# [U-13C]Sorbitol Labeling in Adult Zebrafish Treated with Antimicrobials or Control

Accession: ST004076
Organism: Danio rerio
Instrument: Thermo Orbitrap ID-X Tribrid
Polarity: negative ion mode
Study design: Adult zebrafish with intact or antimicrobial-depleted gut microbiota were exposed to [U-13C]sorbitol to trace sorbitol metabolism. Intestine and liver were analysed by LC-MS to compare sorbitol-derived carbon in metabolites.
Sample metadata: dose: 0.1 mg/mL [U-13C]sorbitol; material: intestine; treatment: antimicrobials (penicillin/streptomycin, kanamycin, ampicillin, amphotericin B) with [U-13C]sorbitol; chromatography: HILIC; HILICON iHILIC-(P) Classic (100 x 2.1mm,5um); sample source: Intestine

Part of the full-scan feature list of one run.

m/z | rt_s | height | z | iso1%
134.895 | 16 | 1.1e5 | - | -
114.936 | 17 | 8.9e3 | - | -
194.905 | 22 | 4.6e3 | - | -
114.936 | 23 | 1.0e4 | - | -
151.043 | 24 | 4.6e3 | - | -
161.913 | 25 | 1.2e4 | - | -
135.895 | 25 | 6.7e3 | - | -
117.928 | 25 | 6.4e3 | - | -
114.936 | 27 | 9.4e3 | - | -
89.024 | 28 | 7.0e4 | 1 | 2
75.009 | 28 | 5.9e3 | - | -
87.009 | 28 | 7.3e3 | - | -
158.939 | 30 | 8.2e3 | - | -
156.991 | 31 | 3.7e4 | - | -
118.993 | 31 | 2.5e4 | - | -
114.936 | 33 | 9.1e3 | - | -
94.981 | 35 | 6.4e4 | - | -
130.087 | 36 | 1.7e4 | - | -
119.037 | 36 | 1.6e4 | - | -
89.024 | 36 | 8.1e4 | - | -
115.040 | 36 | 4.4e3 | - | -
143.991 | 37 | 1.0e4 | - | -
114.936 | 41 | 7.1e3 | - | -
114.936 | 44 | 7.3e3 | - | -
102.056 | 44 | 4.5e3 | - | -
96.970 | 45 | 3.1e4 | - | -
156.998 | 45 | 4.2e3 | - | -
99.006 | 46 | 4.4e3 | - | -
116.929 | 48 | 5.3e4 | - | -
114.936 | 49 | 8.2e3 | - | -
131.035 | 53 | 4.2e3 | - | -
88.004 | 54 | 5.3e3 | - | -
151.043 | 54 | 5.0e3 | - | -
109.041 | 55 | 4.1e3 | - | -
101.024 | 55 | 9.4e3 | - | -
132.868 | 55 | 5.0e3 | - | -
182.989 | 56 | 7.4e4 | - | -
146.969 | 57 | 5.0e3 | - | -
116.972 | 57 | 4.3e3 | - | -
209.949 | 60 | 4.0e3 | - | -
101.061 | 61 | 8.1e3 | - | -
112.987 | 61 | 5.6e3 | - | -
121.031 | 61 | 4.4e3 | - | -
94.981 | 63 | 8.0e4 | - | -
130.087 | 64 | 1.8e4 | - | -
119.947 | 64 | 1.0e4 | - | -
116.934 | 65 | 4.3e3 | - | -
73.030 | 66 | 4.9e4 | - | -
112.052 | 66 | 2.2e4 | 1 | 4
103.040 | 66 | 2.1e4 | - | -
116.072 | 67 | 1.2e4 | - | -
128.035 | 67 | 9.5e3 | - | -
88.040 | 67 | 8.7e3 | - | -
134.895 | 67 | 4.9e4 | - | -
76.970 | 67 | 6.8e3 | - | -
102.056 | 67 | 6.0e3 | - | -
124.984 | 67 | 4.1e3 | - | -
182.989 | 68 | 9.4e4 | - | -
156.991 | 68 | 3.2e4 | - | -
156.001 | 68 | 7.2e3 | - | -
180.030 | 69 | 1.1e4 | 1 | 10
160.935 | 69 | 4.0e3 | - | -
293.176 | 69 | 3.9e4 | - | -
270.101 | 69 | 1.4e4 | - | -
413.270 | 70 | 5.1e4 | 1 | 21
243.009 | 70 | 6.4e3 | - | -
495.315 | 70 | 2.8e4 | 1 | 23
507.315 | 70 | 2.3e4 | 1 | 32
489.278 | 70 | 1.2e4 | 1 | 35
429.265 | 70 | 1.1e4 | 1 | 27
775.528 | 70 | 1.1e4 | 1 | 58
498.930 | 70 | 6.3e3 | - | -
441.203 | 70 | 4.3e3 | - | -
725.512 | 70 | 4.3e3 | - | -
727.528 | 70 | 4.3e3 | 1 | 57
525.326 | 71 | 1.1e5 | 1 | 28
96.168 | 71 | 1.3e4 | - | -
96.167 | 71 | 1.1e4 | - | -
96.280 | 71 | 6.4e3 | - | -
96.279 | 71 | 4.3e3 | - | -
465.305 | 72 | 1.5e5 | 1 | 23
298.943 | 72 | 4.1e4 | - | -
733.481 | 72 | 1.8e4 | 1 | 45
699.497 | 72 | 1.7e4 | 1 | 44
463.288 | 72 | 1.1e4 | 1 | 29
511.310 | 72 | 1.1e4 | 1 | 28
685.481 | 72 | 7.2e3 | 1 | 45
483.278 | 72 | 6.4e3 | - | -
817.502 | 72 | 5.9e3 | - | -
352.213 | 72 | 5.6e3 | - | -
707.466 | 72 | 5.0e3 | - | -
527.341 | 72 | 4.9e3 | - | -
477.304 | 72 | 4.7e3 | - | -
339.200 | 72 | 1.4e5 | 1 | 14
747.497 | 72 | 6.6e4 | 1 | 48
543.336 | 72 | 4.9e4 | 1 | 26
279.163 | 72 | 4.1e4 | 1 | 15
407.092 | 72 | 4.0e4 | 1 | 14
721.481 | 72 | 2.4e4 | 1 | 49
541.320 | 72 | 1.9e4 | 1 | 32
773.534 | 72 | 1.8e4 | 1 | 48
435.957 | 72 | 1.8e4 | - | -
747.518 | 72 | 1.5e4 | 1 | 45
493.299 | 72 | 1.4e4 | 1 | 29
353.200 | 72 | 9.3e3 | - | -
323.189 | 72 | 8.9e3 | - | -
317.139 | 72 | 8.7e3 | - | -
590.388 | 72 | 8.1e3 | - | -
733.517 | 72 | 6.2e3 | 1 | 38
773.512 | 72 | 6.0e3 | 1 | 57
731.501 | 72 | 5.7e3 | - | -
441.224 | 72 | 5.4e3 | - | -
761.512 | 72 | 5.1e3 | 1 | 38
361.202 | 72 | 4.8e3 | - | -
481.299 | 73 | 6.4e4 | - | -
369.337 | 73 | 2.3e4 | 1 | 26
723.496 | 73 | 1.2e4 | 1 | 40
477.268 | 73 | 9.7e3 | - | -
703.471 | 73 | 9.0e3 | 1 | 70
771.519 | 73 | 8.5e3 | - | -
319.158 | 73 | 7.5e3 | - | -
121.039 | 73 | 7.2e3 | - | -
341.106 | 73 | 7.0e3 | - | -
705.486 | 73 | 6.9e3 | 1 | 45
506.331 | 73 | 6.6e3 | - | -
697.504 | 73 | 6.2e3 | 1 | 57
745.504 | 73 | 4.8e3 | - | -
337.205 | 73 | 4.4e3 | - | -
409.369 | 73 | 4.3e3 | - | -
397.368 | 73 | 4.0e3 | - | -
315.136 | 73 | 4.0e3 | - | -
239.067 | 73 | 9.6e4 | 1 | 8
677.536 | 73 | 2.6e4 | 1 | 40
381.337 | 73 | 2.2e4 | 1 | 22
479.284 | 73 | 2.0e4 | 1 | 32
383.353 | 73 | 1.8e4 | 1 | 25
483.315 | 73 | 1.5e4 | - | -
693.450 | 73 | 1.3e4 | - | -
649.505 | 73 | 1.1e4 | 1 | 64
679.552 | 73 | 9.7e3 | 1 | 47
397.226 | 73 | 5.6e3 | - | -
379.322 | 73 | 4.7e3 | - | -
169.098 | 73 | 4.6e3 | - | -
697.481 | 73 | 4.3e3 | - | -
297.153 | 74 | 8.0e4 | 1 | 13
719.466 | 74 | 8.0e4 | 1 | 44
675.520 | 74 | 4.5e4 | 1 | 43
699.520 | 74 | 4.2e4 | 1 | 45
651.520 | 74 | 3.3e4 | 1 | 50
249.149 | 74 | 2.5e4 | - | -
745.481 | 74 | 1.6e4 | 1 | 46
723.521 | 74 | 1.5e4 | 1 | 59
363.066 | 74 | 1.4e4 | - | -
701.536 | 74 | 1.4e4 | 1 | 64
727.551 | 74 | 1.3e4 | 1 | 59
634.541 | 74 | 1.3e4 | - | -
725.536 | 74 | 1.2e4 | - | -
450.268 | 74 | 1.2e4 | - | -
703.552 | 74 | 1.1e4 | 1 | 51
448.253 | 74 | 8.9e3 | - | -
623.489 | 74 | 8.0e3 | - | -
743.465 | 74 | 7.9e3 | - | -
444.315 | 74 | 7.7e3 | - | -
564.337 | 74 | 6.5e3 | - | -
440.284 | 74 | 6.3e3 | - | -
695.466 | 74 | 5.3e3 | - | -
271.173 | 74 | 5.2e3 | - | -
404.284 | 74 | 4.9e3 | - | -
285.977 | 74 | 4.8e3 | - | -
341.195 | 74 | 4.6e3 | - | -
436.253 | 74 | 5.4e4 | 1 | 28
355.322 | 74 | 2.6e4 | - | -
482.303 | 74 | 2.0e4 | - | -
418.300 | 74 | 1.9e4 | 1 | 27
390.268 | 74 | 1.7e4 | - | -
673.505 | 74 | 1.7e4 | - | -
442.300 | 74 | 1.7e4 | - | -
671.466 | 74 | 1.5e4 | - | -
653.536 | 74 | 1.5e4 | 1 | 38
353.342 | 74 | 1.2e4 | - | -
217.003 | 74 | 1.1e4 | - | -
341.306 | 74 | 9.7e3 | - | -
726.540 | 74 | 9.5e3 | - | -
285.116 | 74 | 9.5e3 | - | -
627.521 | 74 | 8.0e3 | - | -
625.505 | 74 | 7.4e3 | - | -
388.176 | 74 | 6.8e3 | - | -
313.078 | 74 | 6.4e3 | - | -
377.197 | 74 | 6.1e3 | - | -
462.269 | 74 | 5.1e3 | - | -
381.374 | 74 | 5.0e3 | - | -
522.325 | 74 | 4.8e3 | - | -
476.283 | 74 | 4.1e3 | - | -
327.244 | 75 | 8.9e4 | - | -
365.342 | 75 | 3.8e4 | 1 | 31
412.253 | 75 | 3.2e4 | 1 | 27
295.122 | 75 | 3.1e4 | - | -
489.395 | 75 | 2.0e4 | 1 | 32
364.243 | 75 | 1.9e4 | - | -
429.374 | 75 | 1.8e4 | - | -
299.259 | 75 | 1.5e4 | - | -
396.221 | 75 | 1.5e4 | - | -
521.384 | 75 | 1.3e4 | 1 | 39
337.311 | 75 | 9.1e4 | 1 | 26
388.253 | 75 | 4.9e4 | 1 | 15
394.205 | 75 | 2.8e4 | - | -
438.268 | 75 | 1.4e4 | - | -
165.041 | 75 | 1.2e4 | - | -
312.299 | 75 | 1.1e4 | - | -
114.936 | 75 | 9.9e3 | - | -
376.252 | 75 | 9.3e3 | - | -
461.364 | 75 | 9.0e3 | - | -
442.182 | 75 | 8.8e3 | - | -
351.326 | 75 | 8.7e3 | - | -
259.065 | 75 | 8.6e3 | - | -
379.061 | 75 | 8.6e3 | - | -
437.267 | 75 | 5.8e3 | - | -
386.237 | 75 | 1.1e5 | 1 | 20
297.280 | 75 | 3.4e4 | - | -
409.236 | 75 | 2.9e4 | - | -
390.231 | 75 | 2.4e4 | - | -
614.537 | 75 | 2.1e4 | 1 | 43
522.290 | 75 | 2.1e4 | - | -
384.222 | 75 | 2.0e4 | - | -
475.379 | 75 | 1.9e4 | - | -
497.294 | 75 | 1.8e4 | - | -
374.237 | 75 | 1.8e4 | - | -
596.526 | 75 | 1.6e4 | 1 | 47
243.069 | 75 | 1.4e4 | - | -
657.489 | 75 | 1.3e4 | - | -
335.296 | 75 | 1.2e4 | - | -
422.237 | 75 | 1.2e4 | - | -
356.325 | 75 | 8.0e3 | - | -
114.937 | 75 | 7.9e3 | - | -
349.074 | 75 | 6.7e3 | - | -
136.991 | 75 | 5.3e3 | - | -
331.264 | 76 | 1.3e5 | 1 | 27
406.206 | 76 | 1.2e5 | 1 | 35
655.473 | 76 | 8.3e4 | 1 | 51
358.206 | 76 | 8.2e4 | 1 | 25
432.221 | 76 | 7.8e4 | 1 | 24
363.210 | 76 | 5.3e4 | 1 | 34
410.237 | 76 | 5.1e4 | 1 | 33
357.280 | 76 | 4.4e4 | 1 | 20
423.221 | 76 | 3.8e4 | - | -
355.264 | 76 | 3.6e4 | 1 | 23
81.808 | 76 | 3.2e4 | - | -
173.423 | 76 | 3.1e4 | - | -
445.369 | 76 | 2.8e4 | 1 | 30
495.279 | 76 | 2.4e4 | - | -
434.294 | 76 | 2.3e4 | - | -
339.327 | 76 | 2.0e4 | - | -
493.263 | 76 | 1.9e4 | - | -
629.457 | 76 | 1.8e4 | 1 | 43
478.263 | 76 | 1.8e4 | 1 | 38
540.300 | 76 | 1.7e4 | - | -
191.180 | 76 | 1.6e4 | - | -
432.279 | 76 | 1.4e4 | - | -
631.473 | 76 | 1.3e4 | - | -
125.900 | 76 | 1.3e4 | - | -
341.269 | 76 | 1.2e4 | - | -
325.312 | 76 | 1.1e4 | - | -
375.221 | 76 | 1.1e4 | - | -
404.190 | 76 | 9.5e3 | - | -
674.509 | 76 | 9.0e3 | - | -
325.148 | 76 | 7.3e3 | - | -
81.934 | 76 | 7.0e3 | - | -
82.313 | 76 | 6.7e3 | - | -
280.124 | 76 | 5.9e3 | - | -
380.190 | 76 | 1.3e5 | 1 | 18
417.322 | 76 | 1.1e5 | 1 | 22
360.221 | 76 | 9.6e4 | 1 | 19
382.206 | 76 | 6.6e4 | 1 | 23
81.809 | 76 | 4.5e4 | - | -
328.225 | 76 | 4.4e4 | - | -
344.190 | 76 | 3.8e4 | - | -
271.227 | 76 | 2.7e4 | - | -
334.205 | 76 | 2.3e4 | - | -
607.473 | 76 | 2.3e4 | - | -
295.264 | 76 | 2.1e4 | - | -
370.206 | 76 | 1.7e4 | - | -
372.221 | 76 | 1.7e4 | - | -
559.331 | 76 | 1.6e4 | - | -
325.218 | 76 | 1.5e4 | - | -
82.060 | 76 | 1.4e4 | - | -
209.085 | 76 | 1.2e4 | - | -
82.059 | 76 | 1.1e4 | - | -
420.279 | 76 | 9.1e3 | - | -
611.505 | 76 | 9.1e3 | - | -
70.312 | 76 | 9.1e3 | - | -
438.294 | 76 | 7.7e3 | - | -
335.259 | 76 | 7.5e3 | - | -
443.338 | 76 | 6.6e3 | - | -
383.189 | 76 | 6.2e3 | - | -
82.312 | 76 | 4.7e3 | - | -
416.022 | 77 | 1.1e5 | 1 | 14
461.291 | 77 | 9.3e4 | 1 | 31
413.291 | 77 | 8.5e4 | 1 | 25
356.190 | 77 | 4.7e4 | 1 | 29
311.295 | 77 | 4.5e4 | - | -
242.176 | 77 | 2.5e4 | - | -
346.206 | 77 | 2.0e4 | - | -
454.263 | 77 | 2.0e4 | 1 | 33
463.307 | 77 | 1.9e4 | - | -
609.489 | 77 | 1.7e4 | - | -
367.358 | 77 | 1.6e4 | - | -
339.254 | 77 | 1.3e4 | - | -
268.236 | 77 | 1.3e4 | - | -
348.221 | 77 | 1.2e4 | - | -
69.808 | 77 | 1.1e4 | - | -
316.236 | 77 | 1.1e4 | - | -
368.190 | 77 | 9.5e3 | - | -
70.313 | 77 | 9.2e3 | - | -
75.452 | 77 | 8.7e3 | - | -
343.285 | 77 | 8.2e3 | - | -
284.240 | 77 | 8.1e3 | - | -
298.283 | 77 | 7.8e3 | - | -
121.030 | 77 | 5.7e3 | - | -
269.248 | 77 | 1.1e5 | 1 | 14
415.306 | 77 | 4.3e4 | 1 | 22
452.248 | 77 | 3.9e4 | - | -
400.216 | 77 | 3.6e4 | - | -
321.243 | 77 | 3.5e4 | 1 | 27
378.175 | 77 | 3.2e4 | 1 | 29
352.136 | 77 | 2.5e4 | - | -
315.233 | 77 | 2.1e4 | - | -
606.409 | 77 | 1.9e4 | - | -
69.809 | 77 | 1.7e4 | - | -
320.190 | 77 | 1.5e4 | - | -
561.488 | 77 | 1.3e4 | - | -
249.185 | 77 | 1.3e4 | - | -
583.473 | 77 | 1.3e4 | - | -
341.180 | 77 | 1.2e4 | - | -
376.159 | 77 | 1.2e4 | - | -
293.249 | 77 | 1.1e4 | - | -
317.249 | 77 | 9.2e3 | - | -
499.310 | 78 | 1.2e5 | 1 | 30
330.174 | 78 | 1.1e5 | 1 | 17
305.179 | 78 | 3.8e4 | - | -
396.348 | 78 | 3.3e4 | - | -
173.424 | 78 | 3.0e4 | - | -
275.201 | 78 | 2.8e4 | 1 | 23
315.254 | 78 | 2.4e4 | - | -
428.248 | 78 | 2.4e4 | - | -
412.343 | 78 | 2.2e4 | - | -
435.275 | 78 | 2.2e4 | - | -
367.213 | 78 | 2.0e4 | - | -
265.217 | 78 | 1.9e4 | - | -
418.263 | 78 | 1.7e4 | - | -
231.049 | 78 | 9.0e3 | - | -
341.178 | 78 | 7.9e3 | - | -
387.275 | 78 | 7.0e3 | - | -
430.263 | 78 | 5.8e3 | - | -
267.233 | 78 | 4.6e4 | - | -
318.174 | 78 | 3.3e4 | - | -
195.139 | 78 | 3.3e4 | - | -
437.291 | 78 | 2.4e4 | - | -
473.218 | 78 | 2.3e4 | 1 | 36
251.201 | 78 | 2.3e4 | - | -
406.263 | 78 | 1.6e4 | - | -
410.328 | 78 | 1.1e4 | - | -
257.139 | 78 | 1.0e4 | - | -
608.476 | 78 | 1.0e4 | - | -
101.061 | 78 | 9.1e3 | - | -
225.149 | 78 | 8.7e3 | - | -
343.228 | 78 | 8.6e3 | - | -
436.243 | 78 | 5.4e3 | - | -
241.217 | 78 | 7.4e4 | 1 | 15
297.243 | 78 | 1.9e4 | - | -
295.227 | 78 | 1.7e4 | - | -
233.154 | 78 | 1.3e4 | - | -
205.159 | 78 | 1.2e4 | - | -
249.153 | 78 | 1.1e4 | - | -
405.251 | 78 | 8.9e3 | - | -
458.177 | 79 | 8.4e3 | - | -
460.237 | 79 | 7.6e4 | 1 | 26
890.591 | 79 | 3.8e4 | 1 | 59
605.406 | 79 | 3.4e4 | - | -
257.239 | 79 | 2.3e4 | - | -
325.202 | 79 | 1.6e4 | - | -
340.158 | 79 | 1.1e4 | - | -
392.190 | 79 | 8.7e3 | - | -
287.150 | 79 | 8.2e3 | - | -
101.024 | 79 | 7.9e3 | - | -
848.581 | 79 | 7.6e3 | - | -
330.138 | 80 | 8.8e4 | 1 | 21
892.606 | 80 | 2.2e4 | - | -
304.159 | 80 | 1.7e4 | - | -
438.232 | 80 | 1.2e4 | - | -
577.374 | 80 | 1.1e4 | - | -
247.170 | 80 | 1.0e4 | - | -
366.174 | 80 | 8.6e3 | - | -
496.238 | 80 | 8.0e3 | - | -
452.228 | 80 | 7.6e3 | - | -
456.279 | 80 | 7.0e3 | - | -
213.186 | 80 | 1.4e5 | 1 | 12
227.201 | 80 | 1.4e5 | 1 | 10
426.232 | 80 | 6.1e4 | 1 | 28
818.590 | 80 | 3.9e4 | 1 | 49
404.248 | 80 | 3.6e4 | - | -
